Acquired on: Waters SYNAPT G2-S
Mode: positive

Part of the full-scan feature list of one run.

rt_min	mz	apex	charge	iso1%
2.73	150.112	3.0e2	-	-
2.73	214.956	2.5e2	-	-
2.73	82.998	4.6e2	-	-
2.75	197.130	1.9e2	-	-
2.75	172.947	1.4e2	-	-
2.76	428.043	2.7e2	-	-
2.76	170.096	1.9e2	-	-
2.80	330.060	1.9e2	-	-
2.81	338.967	1.6e2	-	-
2.81	197.129	1.8e2	-	-
2.82	214.952	1.6e2	-	-
2.84	161.096	1.8e2	-	-
2.84	82.998	4.1e2	-	-
2.84	140.003	3.0e2	-	-
2.84	149.023	2.8e2	-	-
2.84	183.113	3.2e2	-	-
2.84	194.122	1.7e2	-	-
2.84	83.999	1.5e2	-	-
2.84	111.092	2.2e2	-	-
2.85	172.941	1.5e2	-	-
2.86	256.965	5.0e2	-	-
2.86	150.114	2.8e2	-	-
2.86	136.931	1.8e2	-	-
2.86	102.968	1.7e2	-	-
2.86	124.025	5.6e2	-	-
2.86	240.986	2.6e2	-	-
2.86	149.025	2.5e2	-	-
2.86	157.042	2.0e2	-	-
2.87	214.955	2.6e2	-	-
2.87	170.129	2.3e2	-	-
2.87	136.062	4.8e2	-	-
2.87	128.954	2.7e2	-	-
2.87	101.010	2.4e2	-	-
2.88	293.111	1.6e2	-	-
2.89	82.998	4.7e2	-	-
2.90	140.003	3.1e2	-	-
2.91	150.113	3.0e2	-	-
2.91	83.999	1.6e2	-	-
2.92	171.151	2.4e2	-	-
2.92	126.023	2.1e2	-	-
2.92	171.147	1.5e2	-	-
2.93	111.092	4.4e2	-	-
2.93	125.027	1.8e2	-	-
2.94	240.987	1.9e2	-	-
2.95	214.953	2.5e2	-	-
2.95	102.969	1.7e2	-	-
2.95	428.037	4.4e2	-	-
2.95	256.965	5.4e2	-	-
2.97	128.954	3.1e2	-	-
2.97	214.954	2.5e2	-	-
2.98	194.120	3.4e2	-	-
3.00	150.112	3.0e2	-	-
3.01	124.026	5.0e2	-	-
3.01	99.979	1.7e2	-	-
3.04	82.998	5.2e2	-	-
3.04	338.968	2.1e2	-	-
3.04	240.987	1.8e2	-	-
3.04	170.098	1.6e2	-	-
3.04	194.117	4.0e2	-	-
3.04	256.968	4.2e2	-	-
3.06	124.025	5.6e2	-	-
3.06	161.097	2.0e2	-	-
3.07	136.063	3.6e2	-	-
3.07	172.944	2.2e2	-	-
3.07	261.127	1.6e2	-	-
3.07	99.979	1.9e2	-	-
3.07	158.013	1.7e2	-	-
3.08	197.129	2.7e2	-	-
3.08	187.128	2.2e2	-	-
3.08	157.043	2.2e2	-	-
3.09	102.969	2.0e2	-	-
3.09	136.932	1.5e2	-	-
3.10	99.981	2.0e2	-	-
3.10	140.003	3.2e2	-	-
3.10	150.112	2.2e2	-	-
3.10	183.114	2.3e2	-	-
3.12	177.128	1.7e2	-	-
3.15	428.037	4.4e2	-	-
3.17	219.057	2.1e2	-	-
3.17	194.118	4.6e2	-	-
3.18	99.979	1.6e2	-	-
3.18	171.150	2.2e2	-	-
3.19	128.954	3.3e2	-	-
3.19	84.996	1.5e2	-	-
3.19	156.076	1.8e2	-	-
3.19	281.104	1.8e2	-	-
3.19	214.954	2.6e2	-	-
3.19	359.103	1.5e2	-	-
3.22	140.002	2.9e2	-	-
3.23	183.113	3.5e2	-	-
3.23	240.988	2.1e2	-	-
3.24	157.043	2.4e2	-	-
3.24	170.129	1.6e2	-	-
3.24	150.113	3.6e2	-	-
3.24	111.092	2.7e2	-	-
3.24	359.103	2.1e2	-	-
3.26	428.036	3.3e2	-	-
3.26	171.150	2.0e2	-	-
3.26	170.095	1.7e2	-	-
3.27	240.986	2.7e2	-	-
3.27	149.024	2.5e2	-	-
3.27	125.026	1.8e2	-	-
3.29	171.151	1.8e2	-	-
3.29	136.064	3.4e2	-	-
3.29	150.112	3.1e2	-	-
3.30	194.118	4.3e2	-	-
3.30	172.943	1.6e2	-	-
3.32	428.039	3.1e2	-	-
3.32	240.988	2.5e2	-	-
3.32	197.129	1.6e2	-	-
3.33	161.096	1.8e2	-	-
3.33	157.974	1.9e2	-	-
3.34	128.953	2.9e2	-	-
3.35	157.043	2.5e2	-	-
3.35	171.149	2.3e2	-	-
3.36	136.931	1.5e2	-	-
3.36	172.946	1.6e2	-	-
3.36	136.062	3.3e2	-	-
3.36	125.025	1.9e2	-	-
3.37	170.129	2.5e2	-	-
3.37	84.996	1.9e2	-	-
3.37	142.036	1.6e2	-	-
3.38	256.967	5.0e2	-	-
3.38	140.002	3.4e2	-	-
3.38	183.113	3.2e2	-	-
3.39	157.042	1.8e2	-	-
3.39	197.131	1.6e2	-	-
3.39	428.035	2.9e2	-	-
3.39	170.130	2.2e2	-	-
3.40	240.986	2.7e2	-	-
3.40	125.027	1.5e2	-	-
3.43	428.042	2.8e2	-	-
3.44	157.044	1.9e2	-	-
3.44	214.953	3.1e2	-	-
3.44	84.996	1.6e2	-	-
3.45	143.017	1.4e2	-	-
3.45	136.076	1.8e2	-	-
3.45	142.036	1.6e2	-	-
3.45	256.967	4.0e2	-	-
3.45	126.022	2.0e2	-	-
3.46	214.956	1.9e2	-	-
3.46	428.036	3.5e2	-	-
3.46	157.042	2.2e2	-	-
3.46	102.969	1.5e2	-	-
3.46	194.116	2.7e2	-	-
3.47	198.978	1.8e2	-	-
3.49	182.191	2.1e2	-	-
3.49	149.023	2.8e2	-	-
3.50	139.050	1.8e2	-	-
3.50	171.152	1.5e2	-	-
3.51	82.998	4.5e2	-	-
3.51	161.097	1.6e2	-	-
3.51	83.999	1.6e2	-	-
3.51	172.943	1.6e2	-	-
3.53	214.954	3.0e2	-	-
3.53	199.181	1.5e2	-	-
3.54	128.954	2.4e2	-	-
3.55	194.118	4.6e2	-	-
3.55	240.988	1.9e2	-	-
3.55	125.026	2.2e2	-	-
3.55	150.112	3.1e2	-	-
3.56	170.129	1.6e2	-	-
3.56	187.127	1.5e2	-	-
3.58	280.100	5.2e2	-	-
3.58	384.565	1.7e2	-	-
3.58	219.057	1.6e2	-	-
3.58	136.931	1.5e2	-	-
3.59	126.022	1.5e2	-	-
3.59	428.036	3.6e2	-	-
3.60	111.092	3.1e2	-	-
3.60	140.005	2.1e2	-	-
3.60	768.122	2.0e2	-	-
3.60	136.064	2.6e2	-	-
3.60	122.061	2.0e2	-	-
3.60	158.013	1.6e2	-	-
3.61	124.025	5.8e2	-	-
3.61	183.113	2.5e2	-	-
3.61	125.026	2.0e2	-	-
3.61	256.965	6.1e2	-	-
3.61	171.150	3.0e2	-	-
3.62	194.118	5.7e2	-	-
3.62	136.061	4.5e2	-	-
3.62	172.945	2.2e2	-	-
3.65	214.955	2.6e2	-	-
3.66	99.980	1.5e2	-	-
3.66	101.008	2.1e2	-	-
3.67	82.998	5.8e2	-	-
3.68	338.967	1.8e2	-	-
3.68	140.002	3.7e2	-	-
3.70	183.113	2.8e2	-	-
3.70	170.127	2.0e2	-	-
3.72	140.003	3.2e2	-	-
3.72	257.967	2.4e2	-	-
3.72	261.127	1.7e2	-	-
3.73	102.969	2.3e2	-	-
3.73	84.996	1.6e2	-	-
3.74	157.044	2.7e2	-	-
3.74	136.062	4.3e2	-	-
3.74	128.955	2.6e2	-	-
3.74	125.026	1.5e2	-	-
3.76	172.944	2.0e2	-	-
3.76	150.113	2.9e2	-	-
3.77	183.110	2.0e2	-	-
3.78	197.129	1.6e2	-	-
3.79	183.113	2.6e2	-	-
3.79	214.955	3.4e2	-	-
3.79	101.009	1.7e2	-	-
3.80	384.565	3.3e2	-	-
3.80	150.113	3.1e2	-	-
3.80	170.129	2.1e2	-	-
3.81	157.044	2.4e2	-	-
3.81	240.987	2.6e2	-	-
3.82	172.944	1.8e2	-	-
3.85	768.123	2.1e2	-	-
3.86	194.119	4.2e2	-	-
3.87	210.112	1.8e2	-	-
3.88	214.952	2.4e2	-	-
3.88	183.111	2.8e2	-	-
3.88	301.073	1.7e2	-	-
3.90	128.953	2.4e2	-	-
3.90	122.060	1.6e2	-	-
3.91	149.023	3.0e2	-	-
3.92	102.969	1.6e2	-	-
3.92	428.035	4.8e2	-	-
3.92	384.563	2.8e2	-	-
3.92	257.969	1.6e2	-	-
3.93	126.024	1.6e2	-	-
3.93	125.025	1.8e2	-	-
3.93	150.113	3.2e2	-	-
3.93	128.954	2.4e2	-	-
3.94	136.932	1.8e2	-	-
3.94	194.118	5.6e2	-	-
3.94	428.038	5.2e2	-	-
3.94	136.061	3.9e2	-	-
3.95	102.969	2.0e2	-	-
3.95	170.129	2.5e2	-	-
3.96	111.092	3.4e2	-	-
3.96	126.103	1.8e2	-	-
3.96	240.987	3.0e2	-	-
3.96	183.113	2.9e2	-	-
3.96	210.113	1.5e2	-	-
3.97	161.097	2.0e2	-	-
3.97	187.144	1.6e2	-	-
3.98	197.128	1.5e2	-	-
3.98	143.019	1.5e2	-	-
3.98	240.985	2.7e2	-	-
3.99	214.954	3.1e2	-	-
3.99	136.063	2.5e2	-	-
3.99	183.110	2.0e2	-	-
4.00	140.002	5.2e2	-	-
4.00	768.129	2.7e2	-	-
4.00	149.023	2.7e2	-	-
4.01	177.128	1.6e2	-	-
4.02	158.013	1.5e2	-	-
4.02	170.129	3.5e2	-	-
4.02	187.128	1.7e2	-	-
4.03	101.009	2.0e2	-	-
4.03	214.952	1.9e2	-	-
4.03	122.062	1.8e2	-	-
4.03	126.023	1.5e2	-	-
4.04	150.113	3.0e2	-	-
4.07	428.033	4.2e2	-	-
4.07	84.995	2.0e2	-	-
4.07	82.998	5.3e2	-	-
4.08	149.024	2.4e2	-	-
4.08	128.954	2.3e2	-	-
4.09	214.954	2.5e2	-	-
4.09	99.979	1.6e2	-	-
4.09	170.131	3.0e2	-	-
4.09	102.969	2.6e2	-	-
4.09	125.027	2.0e2	-	-
4.09	194.117	5.3e2	-	-
4.09	240.988	2.3e2	-	-
4.10	157.042	1.8e2	-	-
4.11	171.150	2.9e2	-	-
4.11	384.569	1.5e2	-	-
4.12	187.145	2.1e2	-	-
4.12	170.096	1.5e2	-	-
4.12	101.010	1.7e2	-	-
4.12	136.063	3.7e2	-	-
4.12	197.130	2.0e2	-	-
4.13	161.097	2.2e2	-	-
4.13	338.967	1.8e2	-	-
4.13	172.943	1.9e2	-	-
4.13	149.025	1.7e2	-	-
4.14	240.988	2.9e2	-	-
4.14	768.119	2.5e2	-	-
4.15	214.954	2.3e2	-	-
4.15	158.012	1.6e2	-	-
4.17	767.623	3.0e2	-	-
4.17	219.057	2.2e2	-	-
4.18	99.979	1.4e2	-	-
4.18	183.114	3.4e2	-	-
4.18	161.097	1.6e2	-	-
4.19	111.092	4.1e2	-	-
4.19	428.036	5.3e2	-	-
4.20	767.612	3.6e2	-	-
4.20	171.151	3.0e2	-	-
4.20	159.059	1.7e2	-	-
4.21	194.120	3.9e2	-	-
4.21	140.002	3.1e2	-	-
4.21	768.112	2.8e2	-	-
4.22	136.062	3.3e2	-	-
4.22	82.998	5.2e2	-	-
4.22	778.104	1.6e2	2	67
4.22	197.128	1.5e2	-	-
4.23	136.931	1.4e2	-	-
4.24	158.012	1.7e2	-	-
4.24	170.129	3.0e2	-	-
4.24	384.569	1.7e2	-	-
4.24	142.035	1.6e2	-	-
4.25	157.043	1.5e2	-	-
4.25	101.009	2.4e2	-	-
4.25	125.027	1.7e2	-	-
4.25	768.612	1.5e2	-	-
4.28	301.077	2.2e2	-	-
4.29	83.999	1.6e2	-	-
4.30	136.062	3.3e2	-	-
4.30	768.116	4.0e2	-	-
4.31	102.968	2.6e2	-	-
4.31	170.097	1.6e2	-	-
4.31	157.043	2.2e2	-	-
4.32	187.144	3.5e2	-	-
4.32	384.562	2.1e2	-	-
4.32	767.108	5.5e2	-	-
4.32	158.012	1.6e2	-	-
4.32	338.968	1.6e2	-	-
4.32	767.117	3.9e2	-	-
4.33	128.954	2.4e2	-	-
4.33	104.993	1.4e2	-	-
4.34	214.956	1.6e2	-	-
4.34	126.022	2.4e2	-	-
4.35	426.573	2.2e2	-	-
4.35	197.127	1.7e2	-	-
4.35	136.063	4.1e2	-	-
4.35	214.954	2.4e2	-	-
4.35	219.057	1.8e2	-	-
4.36	161.096	1.6e2	-	-
4.36	767.118	3.2e2	-	-
4.36	157.042	1.7e2	-	-
4.37	149.023	2.0e2	-	-
4.37	99.979	1.6e2	-	-
4.38	428.030	2.7e2	-	-
4.38	240.988	2.3e2	-	-
4.38	171.150	1.8e2	-	-
4.38	84.000	1.5e2	-	-
4.38	183.112	3.0e2	-	-
4.39	170.129	3.4e2	-	-
4.39	172.943	2.2e2	-	-
4.39	197.131	1.9e2	-	-
4.40	240.986	2.8e2	-	-
4.41	82.998	3.9e2	-	-
4.41	157.044	1.5e2	-	-
4.41	429.040	1.6e2	-	-
4.41	149.024	2.8e2	-	-
4.43	214.954	2.9e2	-	-
4.43	136.062	3.9e2	-	-
4.43	126.022	2.4e2	-	-
4.45	125.026	3.1e2	-	-
4.45	99.980	1.6e2	-	-
4.45	384.562	2.2e2	-	-
4.46	767.111	2.7e2	-	-
4.46	150.114	2.5e2	-	-
4.46	768.119	2.3e2	-	-
4.46	261.126	1.6e2	-	-
4.47	426.577	2.6e2	-	-
4.47	157.045	1.7e2	-	-
4.49	158.013	1.6e2	-	-
4.49	111.092	5.4e2	-	-
4.50	170.130	3.2e2	-	-
4.52	187.125	1.5e2	-	-
4.52	183.113	4.2e2	-	-
4.52	197.127	1.5e2	-	-
4.53	508.007	1.5e2	-	-
4.53	150.113	3.7e2	-	-
4.53	140.004	3.5e2	-	-
4.53	187.145	2.4e2	-	-
4.54	150.115	1.5e2	-	-
4.54	142.035	1.5e2	-	-
4.54	384.564	3.3e2	-	-
4.54	158.013	1.7e2	-	-
4.55	177.128	1.7e2	-	-
4.55	222.112	1.5e2	-	-
4.55	256.962	5.3e2	-	-
4.56	128.954	3.4e2	-	-
4.56	149.025	2.1e2	-	-
4.57	183.113	2.7e2	-	-
4.58	428.037	5.0e2	-	-
4.58	194.118	4.4e2	-	-
4.58	140.002	4.2e2	-	-
4.58	195.120	2.5e2	-	-
4.58	172.947	1.5e2	-	-
4.59	426.574	1.5e2	-	-
4.59	197.130	2.3e2	-	-
4.59	150.114	2.3e2	-	-
4.60	767.111	2.4e2	-	-
4.60	338.969	1.8e2	-	-
4.60	83.999	1.8e2	-	-
4.60	217.105	3.7e2	-	-
4.60	384.565	3.3e2	-	-
